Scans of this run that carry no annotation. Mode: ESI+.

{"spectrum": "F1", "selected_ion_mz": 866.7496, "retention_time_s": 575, "peak_list": {"849.6939": 916, "831.6788": 104, "599.5029": 171, "597.4852": 295, "595.4715": 625, "593.5161": 73, "573.4867": 804, "571.4714": 1000, "569.4550": 664, "545.4530": 166, "519.4418": 82, "337.2726": 87, "311.2583": 80, "261.2219": 66}}

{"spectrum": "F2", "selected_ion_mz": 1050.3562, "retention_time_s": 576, "peak_list": {"1050.3408": 1000, "1031.9008": 55, "1006.5441": 73, "100.1157": 17, "88.1140": 318, "88.0772": 61}}

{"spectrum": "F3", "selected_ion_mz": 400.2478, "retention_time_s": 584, "peak_list": {"383.2728": 160, "339.9808": 75, "338.9654": 45, "279.9332": 27, "271.1583": 67, "165.0873": 31, "121.0644": 27, "100.1163": 25, "88.1142": 1000, "88.0780": 203, "74.0984": 94}}

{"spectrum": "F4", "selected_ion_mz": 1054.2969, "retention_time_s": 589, "peak_list": {"1054.2910": 1000, "1037.2670": 38, "577.1254": 28, "503.1059": 97, "429.0877": 107, "415.0362": 25, "369.1209": 17, "355.0695": 187, "341.0179": 38, "295.1032": 25, "281.0512": 86, "266.9975": 9, "221.0843": 53, "207.0318": 14}}

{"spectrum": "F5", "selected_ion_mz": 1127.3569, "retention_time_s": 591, "peak_list": {"89.1246": 112, "89.1133": 149, "88.1121": 1000}}

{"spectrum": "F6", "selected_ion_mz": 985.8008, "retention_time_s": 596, "peak_list": {"949.7150": 43, "949.6715": 36, "927.7241": 240, "926.6738": 92, "925.6790": 1000, "900.7075": 691, "865.6635": 62, "623.4975": 79, "619.4824": 38, "599.4881": 46, "88.1132": 320, "88.0776": 69, "59.0648": 37}}

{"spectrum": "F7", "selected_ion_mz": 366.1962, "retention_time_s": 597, "peak_list": {"366.1938": 230, "279.1788": 33, "279.0903": 1000, "265.1383": 21, "265.1222": 53, "223.1219": 29, "222.1027": 78, "201.0438": 74, "88.1141": 316}}

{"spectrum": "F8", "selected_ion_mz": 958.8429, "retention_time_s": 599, "peak_list": {"941.7634": 51, "900.7131": 58, "876.7103": 1000, "875.7060": 53, "661.5081": 31, "637.5150": 63, "625.5178": 40, "599.5036": 38}}

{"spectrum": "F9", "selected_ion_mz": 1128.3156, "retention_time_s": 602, "peak_list": {"1128.3104": 1000, "1111.2854": 40, "651.1445": 9, "577.1226": 13, "503.1054": 47, "429.0877": 134, "415.0374": 12, "369.1205": 13, "355.0692": 126, "341.0164": 27, "295.1021": 18, "281.0500": 49, "221.0835": 35, "207.0312": 10}}

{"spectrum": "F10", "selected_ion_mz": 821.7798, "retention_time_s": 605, "peak_list": {"804.7133": 91, "604.5370": 244, "578.5210": 177, "576.5048": 930, "575.5019": 489, "550.4898": 365, "549.4858": 184, "548.4735": 1000, "547.4705": 639, "524.4733": 944, "523.4705": 654, "522.4587": 491, "521.4555": 302, "520.4436": 85}}

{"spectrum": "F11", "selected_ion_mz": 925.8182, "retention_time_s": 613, "peak_list": {"908.7725": 1000, "890.7628": 111, "630.5493": 107, "628.5342": 838, "627.5308": 427, "626.5187": 602, "625.5137": 340, "602.5188": 518, "601.5148": 291, "600.5034": 295, "599.4996": 161, "580.5253": 164, "579.5226": 262, "578.5164": 206}}

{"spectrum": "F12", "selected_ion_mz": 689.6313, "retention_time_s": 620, "peak_list": {"672.5764": 24, "370.3544": 1000, "369.3508": 759, "243.2109": 25, "161.1321": 29, "147.1167": 30}}

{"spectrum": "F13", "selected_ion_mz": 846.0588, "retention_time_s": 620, "peak_list": {"828.7960": 1000, "758.5538": 827, "758.5422": 331, "548.5746": 422, "547.4828": 281, "546.5679": 491, "265.2663": 98, "264.2478": 878, "237.2406": 92}}

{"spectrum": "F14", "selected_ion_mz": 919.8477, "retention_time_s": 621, "peak_list": {"919.8394": 555, "615.8960": 142, "614.8930": 1000, "613.8890": 505, "612.8832": 31, "88.1132": 60}}

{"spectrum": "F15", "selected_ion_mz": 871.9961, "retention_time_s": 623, "peak_list": {"784.5611": 282, "614.6379": 561, "604.5566": 309, "600.5074": 1000, "599.5040": 462, "598.5161": 123, "598.4930": 277, "597.4850": 246, "589.5953": 183, "576.4993": 242, "575.5187": 181, "575.4899": 483, "574.5062": 483, "572.5581": 301}}

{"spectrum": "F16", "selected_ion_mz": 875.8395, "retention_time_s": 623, "peak_list": {"872.9907": 50, "858.7581": 449, "840.7485": 80, "604.5330": 219, "603.5338": 157, "602.5184": 1000, "601.5147": 670, "578.5175": 831, "577.5143": 639, "576.5027": 842, "575.4995": 650, "574.4886": 52, "265.2515": 44, "263.2358": 77}}

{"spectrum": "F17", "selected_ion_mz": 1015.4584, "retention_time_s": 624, "peak_list": {"1015.4476": 371, "956.7155": 62, "955.7247": 1000, "955.6754": 164, "933.7736": 81, "930.7906": 61, "369.3592": 149, "369.3427": 113, "215.1837": 88, "132.1324": 31, "117.1450": 43, "116.1441": 652, "114.0893": 28, "102.1311": 31}}

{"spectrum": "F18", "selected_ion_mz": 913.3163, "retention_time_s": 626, "peak_list": {"913.3156": 1000, "895.8630": 109, "895.7720": 83, "894.8604": 608, "625.5157": 146, "614.6252": 135, "613.5154": 103, "611.8791": 131, "610.8658": 217, "609.8642": 266, "608.8626": 212, "592.5337": 102, "591.5327": 531, "264.2678": 137}}

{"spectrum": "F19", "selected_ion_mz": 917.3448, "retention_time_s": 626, "peak_list": {"917.3426": 1000, "614.8948": 29, "613.8885": 313, "612.8832": 587, "611.8800": 49}}

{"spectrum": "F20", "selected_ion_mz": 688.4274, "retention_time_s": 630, "peak_list": {"369.3541": 1000, "369.3316": 31, "133.0817": 56}}

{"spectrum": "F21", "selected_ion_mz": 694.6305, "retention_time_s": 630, "peak_list": {"694.6296": 322, "677.6009": 26, "579.5316": 1000, "373.3624": 115, "372.3604": 307, "371.3566": 541, "370.3555": 330, "369.3511": 84, "288.2789": 22}}

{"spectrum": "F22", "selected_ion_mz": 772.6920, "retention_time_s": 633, "peak_list": {"772.6921": 1000, "631.5451": 12, "370.3553": 30, "344.1924": 27, "343.1936": 14, "184.0718": 77, "100.1125": 281, "83.0864": 13, "55.0562": 14}}

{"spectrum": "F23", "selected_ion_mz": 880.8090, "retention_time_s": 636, "peak_list": {"880.8099": 1000, "666.6309": 15, "607.5472": 63, "606.5432": 111, "605.5420": 87, "604.5350": 13, "583.5438": 17, "582.5422": 33, "581.5279": 111, "580.5268": 145, "579.5233": 129, "578.5173": 84, "577.5115": 33, "369.3504": 13}}

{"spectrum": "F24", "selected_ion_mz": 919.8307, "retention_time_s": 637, "peak_list": {"919.8445": 1000, "902.8887": 231, "884.8678": 26, "859.7075": 52, "638.6470": 27, "630.5459": 18, "620.5682": 27, "619.5578": 40, "614.8889": 34, "613.8919": 31, "605.5455": 18, "603.5584": 17, "577.5209": 48, "370.3542": 23}}

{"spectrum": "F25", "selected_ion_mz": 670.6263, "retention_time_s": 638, "peak_list": {"670.6272": 833, "373.3631": 222, "372.3610": 838, "371.3571": 1000, "370.3533": 583, "369.3513": 143, "163.1407": 31, "162.1354": 29, "149.1273": 22, "148.1214": 26}}

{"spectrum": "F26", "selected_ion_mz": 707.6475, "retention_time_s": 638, "peak_list": {"707.6403": 1000, "648.5524": 15, "503.2821": 27, "184.0765": 56, "149.1289": 7, "59.0629": 271}}

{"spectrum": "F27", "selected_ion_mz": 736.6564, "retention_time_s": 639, "peak_list": {"736.6544": 1000, "701.5707": 40, "431.2833": 17, "369.3553": 6, "368.1717": 10, "179.0013": 11, "88.1131": 101, "88.0770": 248, "70.0668": 8}}

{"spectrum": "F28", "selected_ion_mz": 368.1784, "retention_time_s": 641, "peak_list": {"333.2047": 545, "308.1671": 656, "298.9142": 516, "281.2029": 501, "281.1177": 501, "281.0929": 376, "280.0931": 1000, "267.1342": 366, "243.2172": 349, "214.1652": 984, "161.1307": 711, "149.1290": 365, "102.1262": 528, "88.1124": 718}}

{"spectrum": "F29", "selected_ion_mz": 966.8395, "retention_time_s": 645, "peak_list": {"966.8373": 876, "949.8159": 52, "884.7687": 1000, "883.7659": 34, "669.5775": 71, "667.5660": 40, "645.5765": 63, "619.5692": 37, "599.4944": 55}}

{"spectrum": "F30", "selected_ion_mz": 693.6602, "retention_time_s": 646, "peak_list": {"370.3545": 1000, "369.3514": 777, "243.2094": 23, "161.1318": 28, "147.1166": 28, "135.1180": 20}}

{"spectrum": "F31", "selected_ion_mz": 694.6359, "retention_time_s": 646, "peak_list": {"694.6400": 317, "579.5329": 1000, "407.2530": 21, "371.3577": 320, "370.3558": 537, "369.3514": 219}}

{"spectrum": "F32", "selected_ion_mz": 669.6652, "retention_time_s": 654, "peak_list": {"370.3549": 1000, "369.3511": 713, "243.2099": 21, "161.1322": 31, "147.1165": 26}}

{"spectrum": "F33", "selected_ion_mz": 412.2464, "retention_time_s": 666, "peak_list": {"412.2483": 1000, "395.2602": 87, "395.1774": 26, "395.1423": 35, "371.1731": 34, "343.2113": 24, "325.2875": 32, "325.1935": 24, "313.1418": 54, "310.1711": 31, "198.1239": 25, "100.1133": 550, "88.1153": 121, "83.0865": 75}}

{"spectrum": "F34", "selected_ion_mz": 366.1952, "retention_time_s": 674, "peak_list": {"366.1955": 287, "348.9830": 23, "324.1866": 47, "283.1814": 36, "279.0922": 1000, "223.1121": 47, "201.0479": 144, "88.1132": 338}}

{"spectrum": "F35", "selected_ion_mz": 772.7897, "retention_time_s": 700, "peak_list": {"772.7887": 1000, "755.7589": 757, "657.6516": 25, "643.6425": 35, "571.6136": 42, "517.4908": 23, "492.5511": 53, "475.5219": 368, "298.2746": 33, "279.2299": 47, "184.0733": 78, "111.1175": 21, "100.1122": 41, "97.1004": 22}}

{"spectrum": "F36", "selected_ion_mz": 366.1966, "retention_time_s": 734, "peak_list": {"366.1986": 367, "347.9026": 20, "331.9570": 22, "324.1894": 31, "314.9261": 23, "296.9170": 21, "282.1744": 32, "279.0925": 1000, "223.1082": 32, "201.0465": 116, "196.1133": 22, "88.1127": 411}}

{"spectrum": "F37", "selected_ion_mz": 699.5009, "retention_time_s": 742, "peak_list": {"699.4905": 1000, "639.1918": 8, "639.1591": 14, "601.5162": 230, "595.1680": 5, "579.5319": 184, "253.2544": 7, "120.9664": 7}}

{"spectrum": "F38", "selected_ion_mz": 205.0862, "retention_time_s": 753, "peak_list": {"187.9934": 756, "186.9916": 505, "170.9673": 858, "169.9661": 841, "163.9679": 1000, "149.0226": 76, "146.9104": 85, "128.9566": 499, "127.9559": 646, "122.9422": 345, "119.9790": 128, "84.9950": 75, "78.9539": 79, "63.9318": 68}}

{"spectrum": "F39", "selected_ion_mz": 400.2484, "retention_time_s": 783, "peak_list": {"400.2484": 707, "383.2792": 59, "383.2267": 35, "339.9716": 69, "271.1538": 37, "100.1137": 20, "88.1133": 1000, "88.0772": 124, "74.0981": 61}}

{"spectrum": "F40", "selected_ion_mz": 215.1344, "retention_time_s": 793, "peak_list": {"215.1330": 503, "198.1318": 57, "174.0059": 83, "173.9848": 53, "173.1282": 303, "173.0926": 82, "155.9944": 45, "154.9769": 849, "131.9614": 138, "131.0808": 140, "113.9509": 1000, "89.0352": 78, "71.9414": 64, "69.9628": 90}}

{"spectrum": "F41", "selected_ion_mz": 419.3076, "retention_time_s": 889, "peak_list": {"419.3125": 1000, "358.9577": 251, "340.9415": 160, "336.1631": 84, "314.9608": 193, "298.8958": 89, "293.1732": 123, "275.1654": 211, "149.0223": 834, "127.1498": 120, "89.1157": 87, "88.1137": 180, "85.1015": 99, "71.0869": 124}}

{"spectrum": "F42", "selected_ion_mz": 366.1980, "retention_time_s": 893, "peak_list": {"366.1995": 339, "331.2527": 22, "324.1979": 21, "282.1826": 26, "279.0924": 1000, "223.1062": 42, "201.0463": 102, "88.1130": 430}}

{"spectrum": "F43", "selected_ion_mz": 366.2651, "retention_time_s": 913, "peak_list": {"331.2581": 37, "282.1816": 26, "279.0933": 1000, "263.0172": 20, "223.1075": 46, "201.0459": 105, "88.1131": 503, "88.0767": 22}}

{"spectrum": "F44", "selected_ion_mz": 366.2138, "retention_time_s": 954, "peak_list": {"349.1987": 23, "331.9535": 29, "324.1867": 30, "282.1802": 33, "279.0928": 1000, "265.1275": 26, "263.0171": 21, "223.1078": 61, "201.0470": 96, "181.0643": 24, "88.1129": 445, "88.0756": 20}}

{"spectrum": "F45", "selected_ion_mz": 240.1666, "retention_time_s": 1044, "peak_list": {"240.1679": 324, "223.1050": 68, "198.1223": 86, "198.0857": 141, "180.9779": 258, "164.0785": 39, "153.1009": 45, "149.0217": 95, "139.0875": 41, "127.0866": 1000, "114.0319": 36, "113.0683": 39, "85.0404": 486, "84.0842": 57}}

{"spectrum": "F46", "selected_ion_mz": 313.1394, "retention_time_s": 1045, "peak_list": {"313.1424": 559, "296.1993": 22, "294.9140": 28, "269.0360": 95, "253.0387": 24, "239.0742": 49, "205.0837": 248, "187.0295": 22, "149.0227": 1000, "121.0300": 34, "105.0271": 43, "102.1246": 21, "91.0548": 774, "65.0399": 33}}

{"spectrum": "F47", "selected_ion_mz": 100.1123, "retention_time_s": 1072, "peak_list": {"100.1143": 556, "83.0878": 677, "55.0581": 1000, "53.0420": 44}}

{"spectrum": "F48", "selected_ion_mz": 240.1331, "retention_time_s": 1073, "peak_list": {"240.1342": 1000, "223.1269": 14, "223.1107": 43, "198.1205": 54, "198.0888": 122, "195.1237": 54, "181.0895": 78, "170.0831": 38, "155.1172": 24, "153.1014": 12, "139.0851": 23, "127.0872": 445, "85.0412": 338, "84.0827": 22}}

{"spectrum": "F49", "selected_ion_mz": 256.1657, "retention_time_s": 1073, "peak_list": {"239.1366": 1000, "214.1524": 322, "197.0868": 100, "163.0755": 483, "155.1146": 67, "136.9247": 146, "131.0800": 61, "127.0866": 420, "105.0358": 180, "101.1056": 81, "88.1157": 67, "85.0411": 181, "84.0813": 90, "59.0622": 110}}

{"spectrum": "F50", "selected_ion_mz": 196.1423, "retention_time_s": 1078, "peak_list": {"196.1448": 1000, "179.1097": 43, "179.0942": 120, "178.1246": 61, "154.9765": 278, "154.0972": 549, "154.0644": 91, "137.1108": 70, "137.0455": 54, "137.0323": 54, "113.9509": 391, "112.0512": 249, "95.0266": 49, "69.9651": 62}}

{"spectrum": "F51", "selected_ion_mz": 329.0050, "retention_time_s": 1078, "peak_list": {"329.0054": 986, "312.1663": 37, "270.1457": 56, "252.9971": 417, "250.9984": 280, "224.9444": 28, "181.0504": 28, "176.9897": 263, "174.9919": 370, "162.9236": 37, "100.1114": 28, "98.9852": 1000, "80.9767": 43, "59.0673": 36}}

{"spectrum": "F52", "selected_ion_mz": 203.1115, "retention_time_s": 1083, "peak_list": {"203.1130": 438, "185.1223": 76, "180.0504": 56, "162.0065": 89, "160.1017": 71, "143.0552": 907, "143.0187": 476, "142.9747": 83, "128.9535": 63, "111.0049": 73, "102.0922": 70, "101.9546": 113, "101.0098": 839, "82.9994": 1000}}

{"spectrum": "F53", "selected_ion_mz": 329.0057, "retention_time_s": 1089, "peak_list": {"329.0073": 928, "270.1487": 35, "269.1298": 32, "269.0043": 26, "262.9814": 25, "256.9753": 25, "254.1774": 25, "252.9960": 375, "250.9994": 228, "176.9884": 198, "174.9907": 402, "100.1115": 31, "98.9849": 1000, "80.9754": 41}}

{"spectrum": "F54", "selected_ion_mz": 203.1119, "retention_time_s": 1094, "peak_list": {"203.1125": 277, "162.0041": 91, "161.9684": 91, "161.0733": 81, "144.0596": 60, "143.0566": 1000, "143.0202": 302, "142.9735": 47, "119.0204": 69, "102.9697": 24, "101.9496": 80, "101.0087": 738, "83.9987": 25, "82.9988": 999}}

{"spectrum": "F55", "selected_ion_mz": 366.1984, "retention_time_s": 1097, "peak_list": {"324.9866": 75, "324.1984": 83, "283.1769": 52, "282.1791": 69, "279.0927": 1000, "265.1646": 51, "223.1071": 167, "201.9494": 35, "201.0471": 121, "181.0626": 55, "157.9685": 51, "127.0861": 34, "100.1141": 52, "88.1129": 250}}

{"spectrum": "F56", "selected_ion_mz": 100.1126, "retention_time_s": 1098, "peak_list": {"100.1137": 645, "83.0875": 713, "55.0577": 1000, "53.0421": 38}}

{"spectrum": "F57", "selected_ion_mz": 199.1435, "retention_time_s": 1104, "peak_list": {"199.1429": 567, "181.0185": 65, "180.9764": 149, "158.0128": 527, "157.9744": 341, "157.0966": 154, "139.9999": 129, "138.9682": 101, "116.9473": 138, "98.9761": 1000, "98.9635": 138, "97.9916": 91, "97.0421": 62, "54.9885": 99}}

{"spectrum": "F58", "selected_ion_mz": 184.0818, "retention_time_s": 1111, "peak_list": {"184.0793": 193, "143.0542": 490, "143.0163": 125, "142.9774": 32, "142.0571": 32, "125.1108": 60, "125.0436": 50, "124.0244": 669, "111.0035": 73, "101.1091": 87, "101.0091": 430, "84.0839": 96, "82.9989": 1000, "59.0621": 82}}

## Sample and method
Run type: pooled QC
Method: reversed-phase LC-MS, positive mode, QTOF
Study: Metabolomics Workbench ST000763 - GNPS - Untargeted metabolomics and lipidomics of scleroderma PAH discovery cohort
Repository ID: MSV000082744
